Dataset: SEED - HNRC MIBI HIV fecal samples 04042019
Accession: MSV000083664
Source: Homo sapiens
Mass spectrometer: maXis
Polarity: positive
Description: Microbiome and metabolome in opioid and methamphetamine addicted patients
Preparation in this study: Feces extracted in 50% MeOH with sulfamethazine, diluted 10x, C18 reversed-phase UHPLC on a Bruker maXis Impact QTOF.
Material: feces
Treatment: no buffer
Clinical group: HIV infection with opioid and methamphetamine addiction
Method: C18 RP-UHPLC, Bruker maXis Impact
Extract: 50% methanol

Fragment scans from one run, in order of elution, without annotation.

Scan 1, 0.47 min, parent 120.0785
77.037 44
91.052 44
93.068 5
95.048 5
102.046 6
103.052 100
104.055 12
105.042 20
118.062 11
120.079 15

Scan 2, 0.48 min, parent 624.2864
113.057 3
120.078 32
143.068 12
166.084 43
167.087 5
185.078 6
477.989 5
540.005 11
558.017 3
622.029 100

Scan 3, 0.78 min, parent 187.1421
86.094 18
91.052 22
115.052 37
117.058 13
118.063 100
119.065 10
142.063 28
143.070 76
144.077 33
146.058 42

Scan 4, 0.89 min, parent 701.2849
116.067 1
188.068 1
359.126 1
481.189 2
581.235 1
641.261 1
683.272 2
684.274 1
698.294 1
701.284 100

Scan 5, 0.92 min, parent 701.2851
143.068 1
185.080 1
359.127 2
423.145 1
424.147 1
463.170 1
481.195 2
521.218 2
641.262 2
701.285 100

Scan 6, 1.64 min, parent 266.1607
77.030 3
84.079 7
112.110 20
113.112 4
123.042 100
124.046 12
137.055 5
165.052 14
176.068 4
222.110 30

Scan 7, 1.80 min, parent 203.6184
70.063 16
84.079 66
86.092 4
91.052 100
110.094 24
115.051 7
116.068 8
117.069 14
142.083 7
155.115 6

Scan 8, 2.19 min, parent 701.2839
143.068 3
163.037 2
406.230 2
517.252 2
644.006 4
683.273 3
701.286 100

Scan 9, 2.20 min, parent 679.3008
97.026 8
101.058 6
119.068 6
143.068 100
144.072 6
161.080 22
167.068 11
185.078 26
203.089 8
261.133 5

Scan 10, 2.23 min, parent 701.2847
84.078 2
116.067 2
143.067 5
270.150 3
550.188 2
641.262 2
644.008 3
683.268 3
701.283 100

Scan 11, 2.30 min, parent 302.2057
72.079 14
84.078 9
86.094 100
87.097 11
110.068 17
157.131 50
164.071 8
185.124 7
188.107 7
240.100 9

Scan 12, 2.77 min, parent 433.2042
84.079 7
86.096 9
110.068 9
116.069 9
129.100 9
159.088 11
201.121 9
312.140 8
431.192 7
433.203 100

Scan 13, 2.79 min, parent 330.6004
72.078 33
113.021 31
125.003 60
161.018 28
171.147 34
185.050 29
197.050 32
216.014 26
229.021 81
270.049 100

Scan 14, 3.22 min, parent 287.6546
96.079 13
106.063 9
124.073 48
125.003 10
159.089 9
162.089 15
166.084 27
219.110 100
220.114 13
262.153 10

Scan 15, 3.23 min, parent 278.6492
96.079 10
120.078 14
124.073 49
126.011 9
159.089 15
162.090 18
204.086 9
219.112 100
220.113 10
262.151 15

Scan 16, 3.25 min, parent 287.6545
124.073 70
125.003 10
126.011 8
159.089 12
160.097 9
162.089 16
166.084 29
219.111 100
220.114 14
262.153 11

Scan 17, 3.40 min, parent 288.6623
108.078 11
124.073 14
125.004 16
126.089 11
145.040 17
162.089 19
166.084 10
168.099 20
219.111 100
220.114 11

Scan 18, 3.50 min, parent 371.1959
87.041 38
89.058 91
99.042 73
133.084 62
261.127 52
303.139 65
305.155 69
331.172 37
347.167 100
349.181 97

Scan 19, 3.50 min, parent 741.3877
741.388 100

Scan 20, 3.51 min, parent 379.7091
89.057 23
99.042 25
120.079 100
180.100 23
233.069 22
305.155 21
347.164 23
349.183 24
357.165 17
375.196 19

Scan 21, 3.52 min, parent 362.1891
87.041 10
89.057 28
99.041 7
125.003 8
133.083 15
189.039 11
206.115 22
359.681 8
360.179 12
362.188 100

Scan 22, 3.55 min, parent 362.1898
86.094 49
113.069 55
130.084 53
148.107 76
166.081 94
180.102 51
187.140 63
206.114 100
230.120 49
362.189 92

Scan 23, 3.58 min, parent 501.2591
89.057 6
133.083 6
261.128 5
305.155 4
349.181 5
393.211 5
498.250 27
498.750 17
499.249 5
501.258 100

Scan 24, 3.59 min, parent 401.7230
84.079 53
86.095 63
124.073 91
133.084 74
137.058 65
180.096 54
206.116 100
279.126 95
305.155 55
349.182 68

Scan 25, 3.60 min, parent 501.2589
89.057 7
133.083 7
261.129 5
305.156 5
349.180 6
393.207 5
498.250 15
498.752 13
499.255 5
501.258 100

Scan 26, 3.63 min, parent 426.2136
89.058 6
99.042 3
303.135 7
347.164 4
349.181 3
391.193 5
393.207 4
423.205 5
423.705 4
426.213 100

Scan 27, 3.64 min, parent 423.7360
89.057 15
99.041 7
111.041 11
133.081 7
285.120 9
303.133 100
305.153 10
347.167 7
349.183 13
391.193 10

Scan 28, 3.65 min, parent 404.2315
87.043 21
89.057 100
111.041 20
133.084 95
166.084 33
174.070 18
177.109 53
206.116 36
279.130 30
381.195 19

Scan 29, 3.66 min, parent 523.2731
89.058 13
111.042 7
133.084 18
155.068 5
177.109 6
180.099 6
520.264 17
520.763 9
521.264 7
523.271 100

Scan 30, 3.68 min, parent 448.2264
89.057 5
120.078 3
133.083 3
375.197 3
393.211 3
435.217 3
437.233 3
445.217 5
445.718 3
448.226 100

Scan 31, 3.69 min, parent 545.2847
89.058 4
133.083 4
305.156 4
349.183 3
393.209 4
437.235 3
542.275 15
542.778 11
543.278 4
545.284 100

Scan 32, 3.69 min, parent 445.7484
89.059 73
99.043 62
124.075 53
130.063 69
133.082 54
157.074 74
175.085 99
180.099 100
303.137 59
391.192 56

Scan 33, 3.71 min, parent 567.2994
89.057 7
133.084 7
261.129 3
305.154 3
349.181 3
393.206 3
564.288 20
564.791 14
565.290 8
567.297 100

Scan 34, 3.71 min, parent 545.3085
87.042 19
89.058 81
111.041 19
133.084 100
137.057 17
155.067 31
177.109 25
199.095 19
542.276 34
542.776 18

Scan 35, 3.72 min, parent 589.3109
133.084 4
261.128 3
305.155 3
349.181 3
393.210 4
437.233 4
586.302 14
586.804 8
587.304 5
589.310 100

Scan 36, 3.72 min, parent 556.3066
89.057 100
111.041 34
133.083 98
177.109 35
217.102 48
261.128 63
305.154 67
349.181 82
393.208 78
437.233 58

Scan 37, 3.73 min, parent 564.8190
89.057 93
133.083 100
177.109 28
217.102 38
261.129 53
305.155 50
349.181 71
393.208 71
437.234 66
542.278 33

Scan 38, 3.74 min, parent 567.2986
89.058 4
133.084 5
305.155 3
349.181 4
393.207 5
437.234 3
564.290 14
564.791 9
565.291 5
567.298 100

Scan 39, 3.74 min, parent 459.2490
89.057 100
99.042 60
133.083 91
180.100 45
349.178 44
391.193 61
393.207 44
419.224 43
435.222 45
437.232 50

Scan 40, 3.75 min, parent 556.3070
89.057 76
120.078 39
133.083 93
177.109 33
261.129 45
305.155 46
349.181 77
393.207 100
437.235 81
481.261 48

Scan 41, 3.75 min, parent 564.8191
87.042 18
89.058 83
111.042 26
133.084 100
137.057 17
155.067 21
177.109 21
393.208 26
437.233 18
481.261 17

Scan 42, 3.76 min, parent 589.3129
89.058 4
133.083 4
305.156 2
349.181 2
393.209 3
437.235 3
586.303 16
586.804 10
587.306 5
589.311 100

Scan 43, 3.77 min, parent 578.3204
89.058 87
133.083 100
177.109 38
217.102 45
261.129 58
305.155 56
349.182 68
393.207 72
437.233 71
481.262 39

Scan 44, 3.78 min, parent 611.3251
89.057 5
133.084 6
349.183 3
393.208 3
437.236 3
481.259 3
608.317 12
608.818 7
609.315 5
611.324 100

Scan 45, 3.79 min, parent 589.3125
89.058 10
133.084 15
155.067 3
177.109 5
393.208 4
437.233 5
586.303 12
586.805 7
587.305 3
589.311 100

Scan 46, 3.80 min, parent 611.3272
89.058 3
133.083 4
305.156 2
349.181 2
393.209 2
437.235 2
608.316 13
608.818 8
609.317 4
611.324 100

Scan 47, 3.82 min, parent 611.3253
89.058 4
133.083 4
305.154 2
393.208 3
437.234 3
481.260 3
608.315 12
608.818 8
609.317 4
611.324 100

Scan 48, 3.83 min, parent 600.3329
89.058 90
133.084 100
177.109 43
261.128 52
305.155 58
349.181 68
393.207 83
437.234 99
481.260 71
525.285 37

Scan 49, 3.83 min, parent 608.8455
89.058 77
133.084 100
155.068 23
177.110 37
261.130 26
305.155 23
349.182 27
393.209 36
437.235 41
481.261 37

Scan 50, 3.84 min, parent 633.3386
89.057 3
133.084 4
305.155 2
349.181 2
393.208 2
437.234 2
630.329 13
630.831 8
631.332 4
633.337 100

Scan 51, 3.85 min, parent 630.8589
89.057 83
133.083 100
177.110 34
217.102 23
261.128 39
305.155 38
349.181 39
393.208 53
437.234 57
481.261 40

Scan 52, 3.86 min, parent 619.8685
89.057 69
133.083 100
261.129 42
305.155 47
349.181 48
393.207 68
437.234 70
481.259 53
525.287 31
540.005 66

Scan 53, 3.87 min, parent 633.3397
89.058 9
133.083 11
177.110 4
393.208 3
437.234 4
481.261 4
630.329 11
630.831 8
631.332 4
633.337 100

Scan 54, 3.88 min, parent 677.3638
89.057 3
133.083 5
393.209 2
437.234 3
481.260 3
525.286 3
674.355 10
674.855 7
675.355 4
677.364 100

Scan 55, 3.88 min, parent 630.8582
87.042 15
89.057 77
111.042 15
113.057 12
133.083 100
137.057 12
155.067 19
177.110 31
199.094 11
437.233 12

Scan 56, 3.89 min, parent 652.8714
89.058 66
133.083 100
177.110 35
261.129 32
305.155 34
349.181 38
393.207 41
437.234 49
481.260 45
525.286 29

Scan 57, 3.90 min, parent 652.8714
89.057 65
133.083 100
177.110 42
261.128 27
305.155 30
349.182 28
393.209 37
437.234 48
481.259 42
525.286 30

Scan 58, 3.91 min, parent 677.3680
89.058 5
133.084 7
177.110 3
349.180 2
437.235 2
481.262 2
674.356 12
674.857 9
675.358 4
677.364 100

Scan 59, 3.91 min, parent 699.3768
89.057 3
133.084 4
393.208 3
437.234 3
481.261 4
525.286 2
696.368 10
696.871 6
697.369 5
699.377 100

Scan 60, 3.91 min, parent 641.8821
89.058 75
133.083 100
177.110 40
305.156 36
349.181 43
393.208 53
437.234 66
481.261 59
525.286 46
569.312 28

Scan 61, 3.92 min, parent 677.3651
89.058 3
133.084 5
349.180 2
393.209 2
437.234 3
481.261 3
674.355 11
674.857 8
675.358 4
677.364 100

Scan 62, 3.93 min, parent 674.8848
89.058 62
133.084 100
177.110 36
261.129 26
305.155 41
349.180 38
393.208 49
437.234 57
481.262 50
525.287 41

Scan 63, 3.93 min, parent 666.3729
89.057 77
133.084 100
177.110 36
261.129 31
305.156 36
349.182 42
393.207 46
437.236 57
481.260 58
525.287 42

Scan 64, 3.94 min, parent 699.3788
89.058 6
133.083 9
177.110 4
393.207 2
437.235 2
481.262 2
696.368 11
696.871 7
697.370 4
699.377 100

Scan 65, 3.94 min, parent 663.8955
89.057 73
133.083 100
177.109 46
261.129 31
305.156 31
349.182 42
393.208 51
437.234 75
481.260 56
525.287 46

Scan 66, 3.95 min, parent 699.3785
89.058 4
133.083 4
305.155 2
393.207 2
437.234 2
481.259 2
696.368 11
696.871 8
697.369 4
699.377 100

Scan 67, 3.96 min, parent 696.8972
89.057 62
133.084 100
177.110 40
261.128 21
305.154 28
349.181 30
393.208 31
437.234 39
481.261 38
525.287 29

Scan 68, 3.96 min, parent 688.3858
89.057 68
133.083 100
177.110 41
261.129 24
305.155 34
349.182 37
393.207 42
437.235 43
481.260 48
525.287 37

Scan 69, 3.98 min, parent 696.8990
87.042 15
89.058 57
133.083 100
137.057 10
155.068 13
177.109 33
393.208 12
437.234 12
481.262 15
525.286 12

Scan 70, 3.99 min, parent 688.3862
89.057 78
133.083 100
177.110 29
305.155 29
349.181 36
393.208 38
437.234 52
481.260 55
525.287 41
569.313 30

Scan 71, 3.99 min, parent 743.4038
89.058 5
133.083 9
177.109 4
437.235 3
481.262 3
525.288 3
740.393 9
740.895 7
741.395 6
743.404 100

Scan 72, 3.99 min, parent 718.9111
89.058 58
133.083 100
177.110 38
305.154 28
349.181 32
393.208 32
437.234 39
481.261 41
525.287 34
569.314 20

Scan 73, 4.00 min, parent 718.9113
89.057 60
133.084 100
177.109 34
305.155 19
349.183 19
393.207 23
437.233 22
481.261 31
525.288 24
569.313 16

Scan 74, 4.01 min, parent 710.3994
89.058 67
133.084 100
177.109 36
305.154 22
349.182 42
393.208 38
437.233 40
481.260 42
525.286 45
569.312 26

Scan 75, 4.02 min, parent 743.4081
89.057 3
133.083 5
177.110 2
437.235 3
481.262 3
525.288 3
740.395 9
740.897 7
741.397 4
743.403 100

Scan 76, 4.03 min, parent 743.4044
89.058 5
133.083 7
349.182 3
437.235 3
481.262 3
525.288 3
740.394 9
740.896 6
741.398 4
743.404 100

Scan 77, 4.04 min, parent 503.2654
89.058 20
133.083 18
261.127 11
349.182 17
393.207 25
437.235 36
481.262 36
501.257 34
501.593 23
503.264 100

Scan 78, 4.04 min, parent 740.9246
87.042 14
89.057 54
133.084 100
177.109 41
305.155 12
349.181 13
437.235 20
481.261 17
525.286 17
569.314 16

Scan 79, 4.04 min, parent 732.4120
89.058 70
133.084 100
177.108 26
305.154 29
349.180 33
393.209 33
437.232 41
481.258 38
525.286 42
569.318 29

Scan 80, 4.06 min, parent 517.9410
89.057 21
133.084 17
305.156 13
349.181 17
393.210 24
437.234 25
481.259 30
515.933 25
516.267 20
517.938 100

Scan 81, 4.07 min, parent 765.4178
89.058 6
133.083 10
177.110 4
393.208 3
481.259 3
525.285 3
762.407 8
762.910 6
763.408 4
765.416 100

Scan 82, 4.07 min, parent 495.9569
87.042 13
89.057 41
111.041 12
133.084 47
177.109 11
180.098 12
184.071 100
202.082 60
369.142 13
494.223 42

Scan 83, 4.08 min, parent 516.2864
89.057 84
133.084 77
177.111 31
180.100 30
261.130 24
349.180 50
393.208 53
437.233 87
438.239 28
481.260 100

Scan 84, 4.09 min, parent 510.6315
87.042 28
89.058 98
90.061 16
111.042 17
124.076 16
133.083 100
137.057 18
155.068 20
177.109 33
481.260 16

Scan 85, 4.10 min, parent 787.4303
89.057 8
133.083 14
177.109 7
437.236 3
481.261 4
525.287 3
784.422 7
784.922 5
785.422 4
787.429 100

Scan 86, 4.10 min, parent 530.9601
89.057 77
133.084 69
177.110 32
217.104 30
305.156 30
349.179 45
393.208 54
437.231 67
481.260 100
525.287 77

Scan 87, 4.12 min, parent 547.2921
89.057 20
133.082 12
349.181 12
393.209 16
437.234 19
481.261 23
525.286 23
545.286 27
545.616 17
547.289 100

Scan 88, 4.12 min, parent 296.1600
96.078 17
110.058 32
124.073 100
125.081 47
136.073 25
164.068 25
211.120 30
225.136 22
283.140 27
285.158 49

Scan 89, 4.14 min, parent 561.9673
89.058 15
133.084 19
393.207 13
437.234 15
481.258 21
525.284 14
559.958 25
560.295 20
560.394 18
561.965 100

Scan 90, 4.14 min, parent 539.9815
87.042 24
89.058 100
111.040 14
133.083 83
137.057 16
177.110 37
393.203 12
437.229 17
481.259 17
525.290 22

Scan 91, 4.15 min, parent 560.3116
89.057 71
133.084 93
177.110 28
261.129 26
305.152 25
349.182 57
393.207 71
437.235 84
481.258 100
525.288 93

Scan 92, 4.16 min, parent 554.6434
89.058 100
111.042 21
133.084 97
155.067 15
177.111 32
349.177 18
393.207 27
437.233 22
481.261 41
525.285 39

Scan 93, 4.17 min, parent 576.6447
89.058 16
133.083 15
393.207 14
437.236 12
481.262 26
525.286 25
569.315 14
574.635 21
574.970 28
576.641 100

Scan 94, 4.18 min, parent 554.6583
87.042 23
89.058 86
95.048 16
133.083 100
166.084 14
177.110 39
180.100 21
437.235 18
481.261 28
525.287 24

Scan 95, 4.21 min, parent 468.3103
166.083 8
180.099 18
182.089 10
299.136 40
300.134 7
308.157 9
345.142 38
466.230 35
466.300 9
468.309 100

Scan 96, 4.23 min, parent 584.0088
89.057 62
133.084 100
166.084 17
177.109 32
180.099 29
301.156 16
343.165 19
464.215 16
481.257 26
525.283 31

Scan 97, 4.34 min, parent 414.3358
124.075 5
167.083 8
180.102 5
288.127 4
290.100 100
291.106 22
294.131 4
396.329 12
412.314 6
414.335 87

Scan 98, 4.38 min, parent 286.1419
98.057 34
103.051 17
123.042 20
124.072 13
131.047 27
141.067 63
169.062 100
187.072 16
197.057 25
215.067 27

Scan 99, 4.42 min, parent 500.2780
380.330 70
381.333 21
500.279 100

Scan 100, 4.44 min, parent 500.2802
380.330 91
381.333 27
382.342 4
500.279 100

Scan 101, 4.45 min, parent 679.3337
166.084 25
192.100 100
204.099 27
264.085 24
266.101 28
301.152 62
317.183 29
343.163 46
367.167 18
492.251 42

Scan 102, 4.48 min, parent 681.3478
192.099 100
208.094 22
264.086 20
266.099 29
301.151 54
317.182 27
327.166 16
343.164 38
344.164 18
389.169 36

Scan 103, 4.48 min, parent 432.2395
144.042 37
151.120 28
166.084 10
179.116 15
207.110 100
208.113 11
242.116 11
293.206 8
300.122 7
309.120 11

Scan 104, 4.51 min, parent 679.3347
192.100 100
193.103 16
220.094 12
264.085 21
266.100 16
301.153 53
317.184 23
343.163 37
389.171 22
429.161 13

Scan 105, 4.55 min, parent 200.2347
114.127 3
116.141 16
117.143 1
200.235 100

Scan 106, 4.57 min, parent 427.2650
124.072 2
137.061 2
146.024 7
166.084 3
180.099 3
335.230 2
337.227 3
343.158 2
392.180 2
427.264 100

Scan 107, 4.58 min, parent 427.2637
100.019 3
124.074 3
135.113 2
146.022 5
159.114 4
166.084 4
229.156 2
277.079 3
335.221 2
427.264 100

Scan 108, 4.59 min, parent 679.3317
192.099 100
193.102 14
264.084 22
301.152 17
317.182 25
343.163 29
389.168 23
429.163 15
492.248 14
554.248 16

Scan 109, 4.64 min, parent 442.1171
86.094 7
175.111 7
180.098 7
271.068 23
299.062 83
300.060 7
343.161 9
375.210 8
381.275 6
442.117 100

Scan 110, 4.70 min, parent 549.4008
120.079 7
166.085 7
343.168 11
447.238 7
529.334 7
546.342 7
547.247 8
547.290 7
547.356 29
549.400 100

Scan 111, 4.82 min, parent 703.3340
381.143 14
453.165 34
454.173 34
455.178 49
456.183 15
578.249 100
579.253 37
580.262 18
593.334 14
703.332 42

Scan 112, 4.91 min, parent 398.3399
98.093 1
126.088 1
229.137 1
289.146 1
396.321 1
398.340 100

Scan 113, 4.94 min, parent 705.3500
290.100 57
292.118 46
343.164 100
344.168 35
415.184 24
455.181 16
580.260 27
591.319 72
592.318 23
705.351 18

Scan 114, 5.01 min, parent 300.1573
112.074 7
131.047 15
138.089 8
141.067 58
142.071 7
169.062 100
170.065 9
187.073 18
197.057 23
215.067 20

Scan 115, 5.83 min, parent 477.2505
395.224 15
413.235 32
414.240 6
431.246 100
432.248 29
449.256 83
450.258 27
451.262 5
467.263 6
475.302 9

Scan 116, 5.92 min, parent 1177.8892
339.266 7
357.277 100
358.280 29
359.283 4
375.287 20
376.291 5
785.592 15
786.596 8

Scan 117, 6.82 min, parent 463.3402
163.145 11
397.238 100
398.246 16
415.250 87
416.254 31
421.267 24
433.260 65
434.266 15
451.274 60
452.270 10

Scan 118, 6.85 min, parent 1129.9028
149.130 3
195.136 3
323.271 4
341.282 14
342.285 3
359.293 100
360.296 26
361.300 3
